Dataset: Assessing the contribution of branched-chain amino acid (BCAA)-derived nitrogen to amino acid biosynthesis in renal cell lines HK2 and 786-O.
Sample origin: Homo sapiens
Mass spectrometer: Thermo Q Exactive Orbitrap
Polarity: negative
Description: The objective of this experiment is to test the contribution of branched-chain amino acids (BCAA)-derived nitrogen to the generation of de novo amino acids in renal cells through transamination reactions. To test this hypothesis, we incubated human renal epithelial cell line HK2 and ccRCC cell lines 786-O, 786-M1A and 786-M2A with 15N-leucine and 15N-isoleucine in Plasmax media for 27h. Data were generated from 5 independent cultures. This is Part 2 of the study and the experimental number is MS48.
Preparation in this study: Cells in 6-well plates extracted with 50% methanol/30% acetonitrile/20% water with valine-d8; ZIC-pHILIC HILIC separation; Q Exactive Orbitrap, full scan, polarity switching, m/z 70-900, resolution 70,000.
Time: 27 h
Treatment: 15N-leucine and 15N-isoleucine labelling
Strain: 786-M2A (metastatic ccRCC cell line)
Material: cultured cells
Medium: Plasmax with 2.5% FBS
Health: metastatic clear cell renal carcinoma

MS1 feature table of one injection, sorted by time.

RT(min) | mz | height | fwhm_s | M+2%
7.60 | 233.102 | 5.6e4 | 27 | -
7.60 | 149.045 | 5.4e4 | 8 | -
7.60 | 197.957 | 5.3e4 | 8 | -
7.62 | 165.040 | 5.9e5 | 165 | 7
7.62 | 228.995 | 6.4e4 | 12 | -
7.64 | 165.005 | 1.9e5 | 26 | -
7.66 | 85.029 | 3.1e5 | 19 | -
7.66 | 246.897 | 8.8e4 | 40 | -
7.66 | 352.861 | 5.2e4 | 33 | -
7.71 | 183.082 | 4.1e5 | 5 | -
7.71 | 119.947 | 1.4e5 | 56 | -
7.71 | 180.926 | 1.2e5 | 37 | -
7.71 | 174.828 | 9.3e4 | 18 | -
7.71 | 219.051 | 6.1e4 | 27 | -
7.71 | 261.055 | 5.6e4 | 23 | -
7.73 | 286.890 | 7.1e4 | 24 | -
7.75 | 76.970 | 2.2e5 | 14 | -
7.75 | 203.053 | 1.7e5 | 19 | -
7.75 | 214.070 | 6.0e4 | 79 | -
7.75 | 126.905 | 5.9e4 | 12 | -
7.77 | 259.058 | 1.5e5 | 24 | -
7.77 | 121.944 | 5.6e4 | 44 | -
7.77 | 219.141 | 5.3e4 | 19 | -
7.79 | 94.925 | 9.3e5 | 5 | -
7.79 | 111.020 | 7.5e5 | 5 | -
7.79 | 128.035 | 5.3e5 | 5 | -
7.79 | 197.807 | 4.8e5 | 5 | -
7.79 | 246.056 | 4.6e5 | 5 | -
7.79 | 195.810 | 3.4e5 | 5 | -
7.79 | 146.045 | 3.3e5 | 5 | -
7.79 | 90.971 | 3.1e5 | 35 | -
7.79 | 285.045 | 3.1e5 | 5 | -
7.79 | 273.101 | 2.6e5 | 6 | -
7.79 | 135.970 | 2.3e5 | 131 | -
7.79 | 199.804 | 2.2e5 | 5 | -
7.79 | 112.017 | 1.9e5 | 5 | -
7.79 | 248.053 | 1.8e5 | 5 | -
7.79 | 96.922 | 1.7e5 | 6 | -
7.79 | 131.084 | 1.6e5 | 52 | -
7.79 | 329.152 | 1.5e5 | 8 | -
